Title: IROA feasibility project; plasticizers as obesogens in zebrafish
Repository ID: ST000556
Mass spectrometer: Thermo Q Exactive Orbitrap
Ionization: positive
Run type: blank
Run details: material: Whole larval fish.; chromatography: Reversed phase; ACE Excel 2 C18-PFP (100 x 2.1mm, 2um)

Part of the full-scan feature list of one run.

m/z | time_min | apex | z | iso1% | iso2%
125.082 | 0.06 | 1.5e5 | - | - | -
155.974 | 0.06 | 2.5e5 | - | - | -
85.051 | 0.06 | 1.4e5 | - | - | -
84.056 | 0.06 | 1.1e5 | - | - | -
97.051 | 0.06 | 8.7e4 | - | - | -
338.342 | 0.06 | 2.3e5 | - | - | -
157.973 | 0.06 | 2.2e5 | - | - | -
88.050 | 0.06 | 1.9e5 | - | - | -
121.966 | 0.06 | 1.4e5 | - | - | -
87.505 | 0.06 | 1.1e5 | - | - | -
209.945 | 0.06 | 5.0e4 | - | - | -
143.081 | 0.06 | 1.9e5 | - | - | -
130.533 | 0.06 | 1.5e5 | - | - | -
165.113 | 0.06 | 1.4e5 | - | - | -
96.515 | 0.06 | 1.0e5 | - | - | -
92.006 | 0.06 | 8.8e4 | - | - | -
122.964 | 0.07 | 3.5e5 | - | - | -
205.017 | 0.07 | 3.3e5 | - | - | -
91.006 | 0.07 | 3.2e5 | - | - | -
174.953 | 0.07 | 3.0e5 | - | - | -
131.929 | 0.07 | 2.7e5 | - | - | -
92.503 | 0.07 | 2.5e5 | - | - | -
96.961 | 0.07 | 2.4e5 | - | - | -
113.518 | 0.07 | 2.0e5 | - | - | -
201.991 | 0.07 | 1.9e5 | - | - | -
116.107 | 0.07 | 1.6e5 | - | - | -
104.512 | 0.07 | 1.5e5 | - | - | -
119.523 | 0.07 | 1.5e5 | - | - | -
226.012 | 0.07 | 1.5e5 | - | - | -
108.015 | 0.07 | 1.5e5 | - | - | -
125.071 | 0.07 | 1.4e5 | - | - | -
213.982 | 0.07 | 1.3e5 | - | - | -
318.885 | 0.07 | 1.2e5 | - | - | -
103.086 | 0.07 | 4.9e4 | - | - | -
152.994 | 0.07 | 3.5e5 | - | - | -
102.509 | 0.07 | 3.5e5 | - | - | -
114.964 | 0.07 | 3.3e5 | - | - | -
171.149 | 0.07 | 3.0e5 | - | - | -
168.988 | 0.07 | 2.9e5 | - | - | -
246.861 | 0.07 | 2.9e5 | - | - | -
289.888 | 0.07 | 2.8e5 | - | - | -
188.978 | 0.07 | 2.7e5 | 1 | 12 | 25
326.919 | 0.07 | 2.7e5 | - | - | -
91.024 | 0.07 | 2.7e5 | - | - | -
91.009 | 0.07 | 2.7e5 | - | - | -
79.997 | 0.07 | 2.5e5 | - | - | -
132.531 | 0.07 | 2.5e5 | - | - | -
70.991 | 0.07 | 2.3e5 | - | - | -
119.025 | 0.07 | 2.3e5 | - | - | -
193.929 | 0.07 | 2.2e5 | - | - | -
142.991 | 0.07 | 2.1e5 | - | - | -
234.956 | 0.07 | 2.0e5 | - | - | -
117.959 | 0.07 | 2.0e5 | - | - | -
160.964 | 0.07 | 1.9e5 | - | - | -
138.980 | 0.07 | 1.9e5 | - | - | -
83.517 | 0.07 | 1.7e5 | - | - | -
88.004 | 0.07 | 1.6e5 | - | - | -
138.495 | 0.07 | 1.6e5 | - | - | -
330.915 | 0.07 | 1.5e5 | - | - | -
137.000 | 0.07 | 1.4e5 | - | - | -
72.081 | 0.07 | 1.3e5 | - | - | -
312.941 | 0.07 | 8.2e4 | - | - | -
304.901 | 0.07 | 7.5e4 | - | - | -
196.017 | 0.07 | 7.3e4 | - | - | -
135.969 | 0.07 | 5.9e4 | - | - | -
107.019 | 0.07 | 5.5e4 | - | - | -
194.116 | 0.07 | 5.0e4 | - | - | -
130.522 | 0.07 | 3.4e5 | - | - | -
147.970 | 0.07 | 2.0e5 | - | - | -
276.896 | 0.07 | 9.6e4 | - | - | -
119.013 | 0.08 | 3.1e5 | - | - | -
156.966 | 0.08 | 1.5e5 | - | - | -
169.998 | 0.08 | 1.3e5 | - | - | -
149.988 | 0.08 | 1.3e5 | - | - | -
223.987 | 0.08 | 1.2e5 | - | - | -
128.971 | 0.08 | 1.1e5 | - | - | -
85.076 | 0.08 | 9.1e4 | - | - | -
116.070 | 0.08 | 8.9e4 | - | - | -
129.066 | 0.08 | 8.5e4 | - | - | -
108.023 | 0.08 | 5.3e4 | - | - | -
121.971 | 0.08 | 4.6e4 | - | - | -
86.060 | 0.08 | 3.8e4 | - | - | -
126.972 | 0.08 | 1.4e5 | - | - | -
195.993 | 0.08 | 1.4e5 | - | - | -
167.998 | 0.08 | 1.2e5 | - | - | -
134.045 | 0.08 | 1.0e5 | - | - | -
226.974 | 0.08 | 8.8e4 | - | - | -
128.950 | 0.08 | 8.2e4 | - | - | -
75.055 | 0.08 | 7.1e4 | - | - | -
161.003 | 0.08 | 6.7e4 | - | - | -
125.530 | 0.08 | 6.3e4 | - | - | -
178.990 | 0.08 | 4.2e4 | - | - | -
208.943 | 0.08 | 4.1e4 | - | - | -
197.992 | 0.08 | 3.6e4 | - | - | -
125.964 | 0.09 | 5.5e4 | - | - | -
184.485 | 0.09 | 4.6e4 | - | - | -
162.002 | 0.09 | 4.5e4 | - | - | -
136.062 | 0.09 | 3.6e4 | - | - | -
143.040 | 0.09 | 2.0e5 | - | - | -
115.050 | 0.09 | 7.8e4 | - | - | -
93.021 | 0.11 | 6.9e4 | - | - | -
84.045 | 0.11 | 4.4e4 | - | - | -
190.993 | 0.11 | 4.4e4 | - | - | -
79.006 | 0.12 | 4.9e4 | - | - | -
99.055 | 0.13 | 1.2e5 | - | - | -
152.947 | 0.13 | 5.5e4 | - | - | -
114.055 | 0.13 | 5.3e4 | - | - | -
104.045 | 0.13 | 3.9e4 | - | - | -
172.977 | 0.15 | 7.6e4 | - | - | -
190.003 | 0.15 | 6.0e4 | - | - | -
94.005 | 0.15 | 2.2e5 | - | - | -
186.956 | 0.15 | 1.7e5 | - | - | -
101.034 | 0.15 | 7.8e4 | - | - | -
114.971 | 0.15 | 6.4e4 | - | - | -
161.969 | 0.16 | 1.2e5 | - | - | -
74.060 | 0.16 | 2.9e5 | - | - | -
101.059 | 0.16 | 6.5e4 | - | - | -
87.044 | 0.17 | 6.1e4 | - | - | -
76.039 | 0.17 | 5.4e4 | - | - | -
96.002 | 0.18 | 7.8e4 | - | - | -
200.972 | 0.18 | 4.2e4 | - | - | -
177.135 | 0.19 | 3.7e4 | - | - | -
88.039 | 0.20 | 1.1e5 | - | - | -
115.075 | 0.20 | 6.3e4 | - | - | -
100.039 | 0.21 | 1.1e5 | - | - | -
148.039 | 0.21 | 6.9e4 | - | - | -
200.996 | 0.23 | 8.1e4 | - | - | -
118.050 | 0.25 | 4.8e4 | - | - | -
104.034 | 0.25 | 4.0e4 | - | - | -
119.081 | 0.27 | 1.7e5 | 1 | 5 | -
177.980 | 0.27 | 5.9e4 | - | - | -
129.963 | 0.28 | 3.8e4 | - | - | -
116.053 | 0.30 | 2.3e5 | - | - | -
120.077 | 0.31 | 8.4e4 | - | - | -
120.055 | 0.32 | 3.7e4 | - | - | -
123.044 | 0.33 | 3.8e4 | - | - | -
127.967 | 0.34 | 6.1e4 | - | - | -
187.126 | 0.41 | 5.2e4 | - | - | -
126.027 | 0.42 | 4.0e4 | - | - | -
160.973 | 0.43 | 4.3e4 | - | - | -
157.973 | 0.44 | 9.0e4 | - | - | -
156.042 | 0.50 | 3.1e5 | - | - | -
98.984 | 0.53 | 2.3e5 | - | - | -
116.966 | 0.54 | 5.1e4 | - | - | -
121.072 | 0.55 | 4.3e4 | - | - | -
193.989 | 0.56 | 6.4e4 | - | - | -
198.001 | 0.56 | 1.3e5 | - | - | -
138.986 | 0.56 | 6.4e4 | - | - | -
166.029 | 0.56 | 5.3e4 | - | - | -
125.002 | 0.57 | 2.6e5 | - | - | -
174.984 | 0.57 | 9.4e4 | - | - | -
138.034 | 0.57 | 8.5e4 | - | - | -
201.992 | 0.57 | 5.0e4 | - | - | -
171.034 | 0.57 | 4.4e4 | - | - | -
184.969 | 0.57 | 6.5e4 | - | - | -
152.997 | 0.58 | 8.3e4 | - | - | -
106.008 | 0.58 | 7.2e4 | - | - | -
103.050 | 0.58 | 7.1e4 | - | - | -
97.008 | 0.58 | 2.3e5 | - | - | -
89.035 | 0.58 | 1.3e5 | - | - | -
161.050 | 0.58 | 1.0e5 | - | - | -
144.023 | 0.58 | 6.1e4 | - | - | -
70.514 | 0.58 | 5.8e4 | - | - | -
116.976 | 0.58 | 5.4e4 | - | - | -
140.982 | 0.58 | 5.4e4 | - | - | -
134.987 | 0.58 | 1.7e5 | - | - | -
141.978 | 0.58 | 8.1e4 | - | - | -
207.985 | 0.58 | 6.6e4 | - | - | -
73.532 | 0.58 | 5.8e4 | - | - | -
199.029 | 0.59 | 5.4e4 | - | - | -
134.003 | 0.59 | 4.7e4 | - | - | -
172.018 | 0.59 | 7.3e4 | - | - | -
208.989 | 0.59 | 7.3e4 | - | - | -
88.981 | 0.59 | 4.6e4 | - | - | -
163.045 | 0.59 | 4.0e4 | - | - | -
83.013 | 0.59 | 3.9e4 | - | - | -
89.021 | 0.59 | 3.8e4 | - | - | -
126.983 | 0.59 | 3.8e4 | - | - | -
88.525 | 0.60 | 1.9e5 | - | - | -
94.045 | 0.60 | 1.5e5 | - | - | -
73.532 | 0.60 | 9.6e4 | - | - | -
82.014 | 0.60 | 6.8e4 | - | - | -
182.947 | 0.60 | 6.1e4 | - | - | -
93.016 | 0.60 | 5.8e4 | - | - | -
91.528 | 0.60 | 5.5e4 | - | - | -
198.928 | 0.60 | 5.2e4 | - | - | -
130.997 | 0.60 | 4.9e4 | - | - | -
104.523 | 0.60 | 4.5e4 | - | - | -
179.990 | 0.60 | 4.0e4 | - | - | -
283.906 | 0.60 | 3.8e4 | - | - | -
91.024 | 0.60 | 2.9e5 | - | - | -
83.536 | 0.60 | 2.7e5 | - | - | -
91.524 | 0.60 | 1.7e5 | - | - | -
82.022 | 0.60 | 1.3e5 | - | - | -
100.529 | 0.60 | 9.2e4 | - | - | -
86.993 | 0.60 | 8.0e4 | - | - | -
208.954 | 0.60 | 5.7e4 | - | - | -
233.966 | 0.60 | 5.5e4 | - | - | -
83.517 | 0.60 | 5.1e4 | - | - | -
92.024 | 0.60 | 5.0e4 | - | - | -
